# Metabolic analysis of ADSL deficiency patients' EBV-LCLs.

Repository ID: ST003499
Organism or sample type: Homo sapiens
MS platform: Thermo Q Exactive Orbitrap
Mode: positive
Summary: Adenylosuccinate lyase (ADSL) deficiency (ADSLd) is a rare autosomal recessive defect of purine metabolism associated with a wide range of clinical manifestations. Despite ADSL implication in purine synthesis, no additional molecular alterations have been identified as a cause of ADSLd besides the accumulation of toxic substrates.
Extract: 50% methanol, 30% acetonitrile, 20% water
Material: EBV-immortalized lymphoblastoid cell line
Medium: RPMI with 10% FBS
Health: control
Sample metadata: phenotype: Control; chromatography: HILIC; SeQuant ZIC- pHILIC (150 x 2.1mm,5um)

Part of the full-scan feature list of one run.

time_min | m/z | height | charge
1.67 | 244.118 | 2.4e5 | -
1.69 | 139.018 | 8.6e5 | -
1.69 | 236.149 | 3.3e5 | -
1.71 | 339.188 | 4.1e5 | -
1.71 | 361.169 | 3.8e5 | -
1.71 | 193.095 | 2.8e5 | -
1.71 | 145.097 | 2.6e5 | -
1.71 | 692.522 | 2.1e5 | -
1.71 | 858.598 | 1.9e5 | -
1.71 | 680.480 | 1.8e5 | -
1.73 | 246.170 | 1.1e6 | -
1.73 | 271.075 | 6.3e5 | -
1.73 | 194.118 | 5.4e5 | -
1.73 | 214.099 | 5.0e5 | -
1.73 | 196.080 | 2.8e5 | -
1.73 | 755.539 | 2.7e5 | -
1.73 | 275.104 | 2.5e5 | -
1.73 | 210.134 | 2.3e5 | -
1.73 | 725.558 | 2.3e5 | -
1.73 | 804.551 | 2.2e5 | -
1.73 | 822.599 | 2.1e5 | -
1.73 | 204.087 | 2.0e5 | -
1.73 | 212.065 | 1.9e5 | -
1.73 | 81.394 | 1.7e5 | -
1.73 | 140.071 | 1.3e5 | -
1.73 | 717.561 | 1.2e5 | -
1.76 | 86.060 | 6.1e5 | -
1.76 | 830.567 | 1.5e5 | -
1.76 | 861.618 | 1.5e5 | -
1.76 | 771.608 | 1.5e5 | -
1.78 | 202.107 | 4.3e5 | -
1.78 | 233.915 | 2.1e5 | -
1.78 | 97.991 | 2.1e5 | -
1.78 | 123.040 | 1.9e5 | -
1.78 | 820.582 | 1.6e5 | -
1.78 | 729.523 | 1.3e5 | -
1.80 | 189.123 | 9.7e5 | -
1.80 | 139.018 | 8.4e5 | -
1.80 | 121.040 | 2.5e5 | -
1.80 | 198.087 | 2.2e5 | -
1.80 | 144.066 | 2.1e5 | -
1.80 | 464.286 | 2.0e5 | -
1.80 | 386.378 | 1.4e5 | -
1.80 | 213.094 | 1.4e5 | -
1.82 | 315.158 | 3.8e5 | -
1.82 | 344.035 | 2.4e5 | -
1.82 | 165.076 | 2.1e5 | -
1.82 | 346.032 | 2.1e5 | -
1.82 | 176.092 | 1.8e5 | -
1.82 | 494.348 | 1.7e5 | -
1.82 | 215.103 | 1.7e5 | -
1.82 | 209.154 | 1.7e5 | -
1.84 | 186.076 | 2.3e5 | -
1.84 | 187.058 | 2.1e5 | -
1.84 | 146.165 | 2.0e5 | -
1.86 | 216.066 | 6.7e5 | -
1.86 | 250.051 | 5.6e5 | -
1.86 | 445.165 | 3.4e5 | -
1.86 | 152.047 | 1.8e5 | -
1.86 | 234.918 | 1.7e5 | -
1.86 | 229.118 | 1.5e5 | -
1.86 | 88.112 | 1.3e5 | -
1.88 | 158.154 | 2.1e5 | -
1.88 | 398.262 | 1.9e5 | -
1.88 | 186.124 | 1.6e5 | -
1.88 | 760.656 | 1.6e5 | -
1.88 | 334.186 | 1.4e5 | -
1.90 | 128.071 | 3.0e5 | -
1.90 | 243.183 | 2.5e5 | -
1.90 | 236.073 | 2.5e5 | -
1.90 | 164.067 | 2.3e5 | -
1.90 | 352.133 | 1.9e5 | -
1.90 | 132.066 | 1.5e5 | -
1.90 | 203.103 | 1.4e5 | -
1.90 | 267.172 | 1.4e5 | -
1.90 | 267.159 | 1.2e5 | -
1.92 | 317.143 | 2.1e5 | -
1.92 | 565.362 | 1.5e5 | -
1.92 | 435.215 | 1.3e5 | -
1.94 | 212.107 | 2.1e5 | -
1.94 | 127.050 | 1.9e5 | -
1.94 | 228.196 | 1.7e5 | -
1.94 | 517.306 | 1.6e5 | -
1.94 | 332.006 | 1.5e5 | -
1.94 | 386.239 | 1.4e5 | -
1.94 | 97.065 | 1.4e5 | -
1.94 | 118.065 | 1.3e5 | -
1.94 | 195.138 | 1.2e5 | -
1.94 | 213.148 | 1.1e5 | -
1.97 | 211.133 | 1.9e5 | -
1.97 | 336.109 | 1.7e5 | -
1.97 | 115.075 | 1.4e5 | -
1.97 | 239.128 | 1.0e5 | -
1.99 | 244.191 | 2.0e5 | -
2.01 | 315.174 | 3.6e5 | 1
2.01 | 371.228 | 1.9e5 | -
2.01 | 226.180 | 1.6e5 | -
2.01 | 324.202 | 1.6e5 | -
2.01 | 192.138 | 1.6e5 | -
2.01 | 385.227 | 1.5e5 | -
2.01 | 109.065 | 1.5e5 | -
2.01 | 473.279 | 1.4e5 | -
2.01 | 260.149 | 1.4e5 | -
2.01 | 155.070 | 1.3e5 | -
2.01 | 292.175 | 1.0e5 | -
2.03 | 343.296 | 3.1e5 | -
2.03 | 141.091 | 1.6e5 | -
2.03 | 111.080 | 1.6e5 | -
2.03 | 336.202 | 1.5e5 | -
2.03 | 578.338 | 1.3e5 | -
2.03 | 227.128 | 1.1e5 | -
2.05 | 253.155 | 7.9e5 | -
2.05 | 534.312 | 1.9e5 | -
2.05 | 163.123 | 1.4e5 | -
2.05 | 284.179 | 1.4e5 | -
2.05 | 227.147 | 1.1e5 | -
2.05 | 345.152 | 1.1e5 | -
2.07 | 219.113 | 3.8e5 | -
2.07 | 177.112 | 2.1e5 | -
2.07 | 275.137 | 1.6e5 | -
2.07 | 367.196 | 1.5e5 | -
2.07 | 149.117 | 1.2e5 | -
2.09 | 302.196 | 4.6e5 | -
2.09 | 286.186 | 1.1e5 | -
2.09 | 101.107 | 1.0e5 | -
2.11 | 263.082 | 5.7e5 | -
2.11 | 280.176 | 1.3e5 | -
2.11 | 95.024 | 9.7e4 | -
2.13 | 253.180 | 2.2e5 | -
2.13 | 148.112 | 1.6e5 | -
2.13 | 330.212 | 1.4e5 | -
2.13 | 165.091 | 1.4e5 | -
2.13 | 282.279 | 1.2e5 | -
2.15 | 401.248 | 1.1e5 | -
2.17 | 300.290 | 4.6e5 | -
2.17 | 144.976 | 2.5e5 | -
2.17 | 338.181 | 1.1e5 | -
2.19 | 358.207 | 4.6e5 | -
2.19 | 264.144 | 1.7e5 | -
2.19 | 169.076 | 1.3e5 | -
2.22 | 103.955 | 1.1e6 | -
2.22 | 314.181 | 9.0e5 | -
2.22 | 500.713 | 7.6e5 | -
2.22 | 506.708 | 6.1e5 | -
2.22 | 105.953 | 5.8e5 | -
2.22 | 593.642 | 5.1e5 | -
2.22 | 236.910 | 3.1e5 | -
2.22 | 356.192 | 2.7e5 | -
2.22 | 72.044 | 2.5e5 | -
2.22 | 595.640 | 2.5e5 | -
2.22 | 301.126 | 2.4e5 | -
2.22 | 89.060 | 2.1e5 | -
2.22 | 133.076 | 1.8e5 | -
2.22 | 147.977 | 1.6e5 | -
2.22 | 109.076 | 1.0e5 | -
2.22 | 385.207 | 9.9e4 | -
2.22 | 189.997 | 9.3e4 | -
2.24 | 283.818 | 6.7e5 | -
2.24 | 281.820 | 4.8e5 | -
2.24 | 234.912 | 3.4e5 | -
2.24 | 145.979 | 3.2e5 | -
2.24 | 285.817 | 2.9e5 | -
2.24 | 108.081 | 2.6e5 | -
2.24 | 235.901 | 2.4e5 | -
2.24 | 272.170 | 2.1e5 | -
2.24 | 187.999 | 2.0e5 | -
2.24 | 294.155 | 1.2e5 | -
2.24 | 283.811 | 1.2e5 | -
2.24 | 219.899 | 1.1e5 | -
2.24 | 87.044 | 9.8e4 | -
2.26 | 194.886 | 1.0e6 | -
2.26 | 196.884 | 2.3e5 | -
2.26 | 496.421 | 1.7e5 | -
2.26 | 202.086 | 1.7e5 | -
2.26 | 192.160 | 1.6e5 | -
2.26 | 274.910 | 1.5e5 | -
2.26 | 144.102 | 1.4e5 | -
2.26 | 266.160 | 9.6e4 | -
2.28 | 229.097 | 6.3e5 | 1
2.28 | 208.133 | 3.0e5 | -
2.28 | 316.197 | 2.8e5 | -
2.28 | 225.135 | 2.8e5 | -
2.28 | 152.107 | 2.6e5 | -
2.28 | 177.063 | 2.5e5 | -
2.28 | 272.186 | 2.0e5 | -
2.28 | 319.136 | 1.9e5 | -
2.28 | 190.050 | 1.7e5 | -
2.28 | 219.123 | 1.6e5 | -
2.28 | 339.188 | 1.6e5 | -
2.28 | 363.162 | 1.6e5 | -
2.28 | 140.107 | 1.6e5 | -
2.28 | 145.000 | 1.5e5 | -
2.28 | 228.123 | 1.5e5 | -
2.28 | 146.974 | 1.5e5 | -
2.28 | 222.170 | 1.3e5 | -
2.28 | 123.040 | 1.2e5 | -
2.28 | 143.118 | 1.0e5 | -
2.28 | 146.060 | 9.6e4 | -
2.28 | 129.066 | 9.5e4 | -
2.28 | 326.378 | 8.5e4 | -
